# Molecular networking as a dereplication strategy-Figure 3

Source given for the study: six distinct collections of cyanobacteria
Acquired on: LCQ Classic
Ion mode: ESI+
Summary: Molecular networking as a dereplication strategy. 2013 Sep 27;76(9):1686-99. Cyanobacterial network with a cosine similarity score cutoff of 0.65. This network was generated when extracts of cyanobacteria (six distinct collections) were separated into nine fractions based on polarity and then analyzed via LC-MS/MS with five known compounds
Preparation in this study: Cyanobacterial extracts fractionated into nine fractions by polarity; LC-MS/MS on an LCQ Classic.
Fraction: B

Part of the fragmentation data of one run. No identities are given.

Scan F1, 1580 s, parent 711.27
         m/z        Abund
=========================
      321.54            2
      361.23            1
      413.07           36
      453.05           50
      467.09           65
      468.06            1
      507.09           51
      599.12            2
      711.17          100

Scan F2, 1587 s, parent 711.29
         m/z        Abund
=========================
      321.51            4
      361.41            3
      413.04           42
      453.01           37
      467.13           45
      507.11           36
      599.19            1
      653.22            2
      695.88            1
      711.20          100

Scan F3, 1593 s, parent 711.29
         m/z        Abund
=========================
      266.95            2
      321.10            1
      413.06           40
      453.07           35
      454.20            2
      467.10           52
      507.09           53
      653.10            2
      711.19          100

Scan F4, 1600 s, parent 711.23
         m/z        Abund
=========================
      321.40            2
      413.05           47
      453.08           35
      467.06           33
      507.10           38
      529.33            1
      574.76            1
      599.03            2
      653.28            4
      711.17          100

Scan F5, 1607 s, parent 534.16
         m/z        Abund
=========================
      228.11           19
      347.19            4
      361.16          100
      362.19            7
      401.23            9
      478.14            4
      516.27            3
      519.10           16
      534.30           44

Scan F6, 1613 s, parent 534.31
         m/z        Abund
=========================
      228.08           13
      361.17          100
      362.22           17
      401.20            5
      478.19            6
      504.23            4
      516.20            9
      517.21            4
      519.19           13
      534.26           41

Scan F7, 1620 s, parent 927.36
         m/z        Abund
=========================
      443.08           13
      483.06           20
      629.13           46
      630.12           16
      653.19           33
      654.27           15
      669.18           21
      693.18           30
      694.20           12
      927.24          100

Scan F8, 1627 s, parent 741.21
         m/z        Abund
=========================
      504.22           53
      530.35            3
      554.09            5
      595.25           23
      623.24           12
      638.23            6
      648.32           18
      649.44            4
      685.07           14
      741.36          100

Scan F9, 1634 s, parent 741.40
         m/z        Abund
=========================
      504.32           29
      505.29           11
      554.14            4
      595.37           13
      596.20            3
      623.25           10
      638.17            7
      648.28           14
      685.14           12
      741.36          100

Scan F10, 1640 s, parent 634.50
         m/z        Abund
=========================
      194.93           19
      428.46           13
      467.99           18
      498.63           38
      547.11           31
      562.08           20
      578.63           16
      615.89           41
      617.12           27
      634.26          100

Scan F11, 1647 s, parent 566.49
         m/z        Abund
=========================
      226.51           26
      230.58            8
      334.98            5
      362.49           58
      429.97           17
      430.60          100
      498.49           35
      505.75            8
      510.85            9
      566.19           20

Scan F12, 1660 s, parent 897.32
         m/z        Abund
=========================
      413.08           18
      467.09           15
      507.11           15
      599.14           85
      600.13           19
      639.14           64
      653.19          100
      654.20           22
      693.15           64
      897.24           97

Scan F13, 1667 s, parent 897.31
         m/z        Abund
=========================
      413.01           17
      453.08           18
      467.07           14
      599.16          100
      600.13           16
      639.07           48
      653.15           84
      654.19           17
      693.21           47
      897.19           85

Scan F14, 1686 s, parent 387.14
         m/z        Abund
=========================
      198.08            3
      199.08           24
      200.05            4
      214.00           84
      214.95           10
      357.23            7
      371.19           12
      372.15           33
      373.19            6
      387.17          100

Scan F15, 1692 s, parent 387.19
         m/z        Abund
=========================
      198.31            3
      199.14           29
      214.01           86
      215.01           12
      357.21            9
      358.17            3
      371.25           10
      372.17           36
      373.15            7
      387.19          100

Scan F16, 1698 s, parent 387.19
         m/z        Abund
=========================
      199.06           25
      199.95            2
      214.01           67
      215.04           11
      355.19            2
      357.23            7
      371.24            8
      372.18           21
      373.17            5
      387.16          100

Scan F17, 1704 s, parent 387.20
         m/z        Abund
=========================
      198.12            3
      199.10           21
      214.03           61
      215.00           10
      357.22            5
      358.25            3
      371.13            8
      372.21           24
      373.12            4
      387.20          100

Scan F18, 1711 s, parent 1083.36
         m/z        Abund
=========================
      541.14            2
      599.16           13
      639.10           10
      653.20           16
      693.22           14
      785.21           20
      825.20           17
      839.23           23
      879.28           14
     1083.30          100

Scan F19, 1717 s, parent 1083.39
         m/z        Abund
=========================
      467.21            1
      599.13           11
      639.14           10
      653.19           13
      693.29           10
      785.20           26
      825.12           14
      839.26           21
      879.27           20
     1083.31          100

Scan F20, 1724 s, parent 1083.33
         m/z        Abund
=========================
      507.22            1
      599.16           11
      639.14           12
      653.18           16
      693.27           15
      785.19           23
      825.22           12
      839.21           18
      879.23           21
     1083.30          100

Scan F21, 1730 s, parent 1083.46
         m/z        Abund
=========================
      412.90            1
      599.16            9
      639.11            9
      653.17           12
      693.12           13
      785.18           19
      825.22            7
      839.16           18
      879.22           10
     1083.27          100

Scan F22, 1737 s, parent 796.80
         m/z        Abund
=========================
      409.98           32
      456.47           30
      574.21           38
      576.09           42
      592.48          100
      607.39           28
      629.99           49
      660.71           64
      728.48           61
      797.08           65

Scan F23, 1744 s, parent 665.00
         m/z        Abund
=========================
      443.15           28
      444.53           10
      514.90            9
      528.42           16
      529.08          100
      569.77           17
      603.79           10
      609.25           13
      647.22           20
      647.99           24

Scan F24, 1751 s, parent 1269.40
         m/z        Abund
=========================
      693.26            4
      785.28            7
      825.25            8
      839.27           11
      879.32           11
      971.26            9
     1011.29           12
     1025.34           13
     1065.26            6
     1269.32          100

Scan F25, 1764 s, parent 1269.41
         m/z        Abund
=========================
      639.15            3
      785.24            8
      825.19            8
      839.28           13
      879.24           10
      971.27           15
     1011.22            8
     1025.35            9
     1065.39            8
     1269.35          100

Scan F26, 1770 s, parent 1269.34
         m/z        Abund
=========================
      653.22            4
      785.17           10
      825.15            9
      839.28           11
      879.24           15
      971.23           11
     1011.29            8
     1025.33           12
     1065.25            9
     1269.34          100

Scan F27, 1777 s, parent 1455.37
         m/z        Abund
=========================
      839.28            7
      879.28            9
      971.30            9
     1011.21           14
     1025.39           13
     1065.31            9
     1157.31            7
     1197.30           12
     1211.34            9
     1455.38          100

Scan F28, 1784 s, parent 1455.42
         m/z        Abund
=========================
      839.30            9
      879.33            9
      971.31           15
     1011.29           11
     1025.35           14
     1065.35           11
     1157.33           16
     1197.30           13
     1211.29           11
     1455.43          100

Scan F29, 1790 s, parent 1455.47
         m/z        Abund
=========================
      825.24           11
      839.31           11
      971.30           13
     1011.32           12
     1025.34           14
     1065.40           15
     1157.31           25
     1197.32           11
     1211.43           19
     1455.47          100

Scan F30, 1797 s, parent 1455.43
         m/z        Abund
=========================
      839.31            7
      879.30            8
      971.32           16
     1011.26           11
     1025.33           13
     1065.36           10
     1157.34           18
     1211.36           11
     1251.37           11
     1455.44          100
